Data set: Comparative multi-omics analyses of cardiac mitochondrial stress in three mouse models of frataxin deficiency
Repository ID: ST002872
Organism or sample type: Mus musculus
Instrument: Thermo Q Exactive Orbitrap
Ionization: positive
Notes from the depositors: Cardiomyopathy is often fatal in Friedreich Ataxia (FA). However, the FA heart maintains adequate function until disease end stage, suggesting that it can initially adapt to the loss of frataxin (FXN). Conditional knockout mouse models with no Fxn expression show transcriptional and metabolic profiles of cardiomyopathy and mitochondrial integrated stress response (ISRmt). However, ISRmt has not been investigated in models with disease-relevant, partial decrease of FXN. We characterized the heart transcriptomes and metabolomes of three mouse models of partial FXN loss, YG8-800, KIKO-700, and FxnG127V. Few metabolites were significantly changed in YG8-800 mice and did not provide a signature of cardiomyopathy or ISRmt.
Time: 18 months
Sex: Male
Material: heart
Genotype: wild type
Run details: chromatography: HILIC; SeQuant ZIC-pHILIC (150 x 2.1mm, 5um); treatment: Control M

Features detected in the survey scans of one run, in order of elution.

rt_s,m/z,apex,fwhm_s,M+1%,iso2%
467,509.161,7.0e4,9,-,-
467,132.081,3.7e4,10,-,-
467,153.139,3.5e4,81,-,-
467,191.164,2.6e4,14,-,-
467,178.036,2.5e4,32,-,-
468,282.049,1.4e5,11,-,-
468,194.023,8.8e4,15,-,-
468,118.065,8.2e4,19,-,-
468,159.092,6.3e4,19,-,-
468,148.133,3.3e4,24,-,-
468,151.056,3.0e4,13,-,-
468,244.080,3.0e4,8,-,-
470,104.053,1.9e5,14,-,-
470,289.053,1.6e5,14,-,-
470,202.015,7.5e4,14,-,-
470,188.128,7.1e4,35,-,-
470,367.144,6.2e4,10,-,-
470,287.087,5.6e4,18,-,-
470,151.058,5.3e4,13,-,-
470,322.081,5.1e4,20,-,-
470,144.138,4.1e4,79,-,-
470,367.030,3.5e4,9,-,-
471,224.113,3.1e5,19,-,-
471,232.049,1.8e5,14,-,-
471,270.058,1.3e5,14,-,-
471,311.035,1.3e5,14,-,-
471,254.031,9.9e4,15,-,-
471,248.027,7.7e4,14,-,-
471,223.996,6.6e4,17,-,-
471,300.033,6.3e4,18,-,-
471,352.011,4.7e4,13,-,-
471,273.076,3.8e4,14,-,-
471,262.069,3.5e4,8,-,-
471,200.997,3.0e4,32,-,-
471,184.073,3.0e4,9,-,-
472,270.008,5.1e4,14,-,-
472,172.119,4.8e4,62,-,-
472,337.056,3.6e4,9,-,-
472,295.058,3.3e4,8,-,-
472,359.038,3.2e4,6,-,-
472,192.123,3.2e4,14,-,-
472,207.124,2.8e4,55,-,-
473,153.077,2.9e4,49,-,-
473,229.177,2.6e4,19,-,-
475,336.034,2.8e4,9,-,-
476,227.223,1.3e5,75,-,-
476,152.057,8.4e4,18,-,-
476,207.081,8.3e4,32,-,-
476,165.114,6.3e4,70,-,-
476,132.138,4.8e4,22,-,-
476,203.103,4.1e4,10,-,-
476,165.058,3.3e4,9,-,-
476,200.034,2.6e4,6,-,-
477,138.091,1.3e5,29,-,-
477,190.108,8.0e4,77,-,-
477,150.078,5.7e4,24,-,-
477,140.071,3.4e4,13,-,-
477,101.107,3.4e4,73,-,-
477,222.066,2.7e4,21,-,-
477,216.227,2.6e4,18,-,-
477,210.076,2.5e4,23,-,-
479,328.002,7.0e4,22,-,-
479,103.123,5.7e4,25,-,-
479,353.001,4.9e4,28,-,-
479,245.115,3.2e4,11,-,-
479,163.076,3.1e4,73,-,-
479,309.227,2.7e4,43,-,-
480,282.120,2.6e5,19,-,-
480,141.102,3.6e4,75,-,-
480,175.108,3.0e4,19,-,-
480,188.092,2.9e4,33,-,-
481,145.134,3.8e4,80,-,-
482,244.111,2.6e5,15,-,-
482,200.122,1.6e5,12,-,-
482,277.015,6.8e4,22,-,-
482,330.060,4.6e4,12,-,-
482,227.087,3.0e4,12,-,-
482,96.056,2.9e4,15,-,-
483,135.003,1.5e5,23,-,-
483,292.992,1.5e5,21,-,-
483,383.011,1.1e5,20,-,-
483,369.028,1.0e5,22,-,-
483,353.051,9.2e4,22,-,-
483,193.119,8.8e4,16,-,-
483,398.989,6.8e4,22,-,-
483,194.085,6.2e4,39,-,-
483,307.025,5.9e4,21,-,-
483,327.018,5.8e4,22,-,-
483,214.091,5.4e4,76,-,-
483,368.978,5.2e4,25,-,-
483,141.048,4.8e4,10,-,-
483,195.012,4.8e4,22,-,-
483,198.124,4.7e4,12,-,-
483,239.139,4.3e4,75,-,-
483,378.133,4.0e4,12,-,-
483,283.123,3.9e4,14,-,-
483,266.093,3.7e4,11,-,-
483,413.022,3.5e4,15,-,-
483,140.071,3.3e4,10,-,-
483,300.192,3.1e4,26,-,-
483,371.008,3.1e4,18,-,-
483,114.062,3.0e4,58,-,-
483,157.109,3.0e4,48,-,-
483,117.114,2.8e4,14,-,-
483,295.063,2.5e4,13,-,-
483,178.086,2.5e4,13,-,-
485,120.102,1.6e5,18,-,-
485,101.071,1.0e5,88,-,-
485,230.140,9.9e4,86,-,-
485,323.003,6.8e4,20,-,-
485,252.066,5.9e4,23,-,-
485,111.092,4.3e4,89,-,-
485,238.035,3.5e4,23,-,-
485,153.090,3.5e4,10,-,-
485,302.117,3.5e4,12,-,-
485,305.163,3.4e4,7,-,-
485,357.250,3.1e4,16,-,-
485,428.999,3.1e4,11,-,-
485,178.073,2.5e4,22,-,-
485,259.122,2.5e4,7,-,-
486,182.118,1.4e5,41,-,-
486,160.133,1.1e5,15,-,-
486,230.034,6.8e4,21,-,-
486,339.133,6.3e4,11,-,-
486,100.039,4.8e4,66,-,-
486,399.039,2.6e4,15,-,-
487,148.097,3.2e5,17,-,-
487,84.081,8.7e4,54,-,-
487,211.039,6.5e4,21,-,-
487,128.082,4.2e4,74,-,-
488,236.038,2.5e5,23,-,-
488,166.108,1.9e5,16,-,-
488,269.081,8.8e4,15,-,-
488,311.040,7.0e4,23,-,-
488,282.026,4.3e4,15,-,-
488,253.103,4.2e4,12,-,-
488,197.961,3.3e4,26,-,-
488,235.039,3.3e4,18,-,-
488,250.981,3.0e4,20,-,-
488,285.991,2.7e4,15,-,-
488,178.036,2.6e4,11,-,-
490,252.016,2.7e5,22,-,-
490,217.119,5.8e4,15,-,-
490,238.987,4.8e4,31,-,-
490,234.133,3.6e4,22,-,-
490,195.088,3.5e4,74,-,-
490,312.024,3.2e4,20,-,-
491,198.209,5.6e4,31,-,-
491,75.100,2.9e4,70,-,-
491,210.112,2.9e4,31,-,-
492,187.108,1.5e5,16,-,-
492,172.133,4.9e4,40,-,-
492,358.012,3.9e4,18,-,-
493,216.123,1.7e5,15,-,-
493,372.045,3.1e4,20,-,-
493,279.159,2.8e4,9,-,-
493,172.116,2.6e4,35,-,-
494,144.982,8.0e4,91,-,-
494,257.074,7.5e4,18,-,-
494,140.046,3.0e4,41,-,-
496,94.065,2.0e5,23,-,-
496,143.082,1.4e5,31,-,-
496,212.128,6.0e4,40,-,-
496,213.124,5.1e4,50,-,-
496,118.081,5.0e4,13,-,-
496,140.070,4.1e4,12,-,-
496,219.134,2.8e4,10,-,-
496,277.201,2.8e4,9,-,-
497,194.118,3.1e5,57,-,-
497,215.139,1.7e5,15,-,-
497,131.082,1.4e5,83,-,-
497,246.095,1.3e5,12,-,-
497,192.123,1.2e5,13,-,-
497,265.059,8.3e4,13,-,-
497,249.082,5.6e4,11,-,-
497,227.061,3.7e4,94,-,-
497,355.049,3.5e4,7,-,-
497,186.060,3.0e4,6,-,-
497,259.190,2.7e4,35,-,-
498,196.035,3.6e4,26,-,-
498,222.066,2.8e4,11,-,-
499,279.063,1.8e5,13,-,-
499,263.085,1.4e5,13,-,-
499,189.073,1.4e5,10,-,-
499,118.083,7.3e4,12,-,-
499,193.144,6.4e4,96,-,-
499,206.046,6.4e4,13,-,-
499,320.040,5.3e4,15,-,-
499,304.062,5.0e4,13,-,-
499,201.124,4.6e4,59,-,-
499,113.035,3.4e4,40,-,-
499,380.098,2.6e4,9,-,-
501,241.103,2.3e5,13,-,-
501,257.081,1.5e5,14,16,-
501,130.050,1.3e5,48,-,-
501,301.106,9.1e4,15,-,-
501,119.016,5.8e4,12,-,-
501,177.132,4.5e4,22,-,-
501,314.139,4.2e4,9,-,-
501,112.087,3.8e4,60,-,-
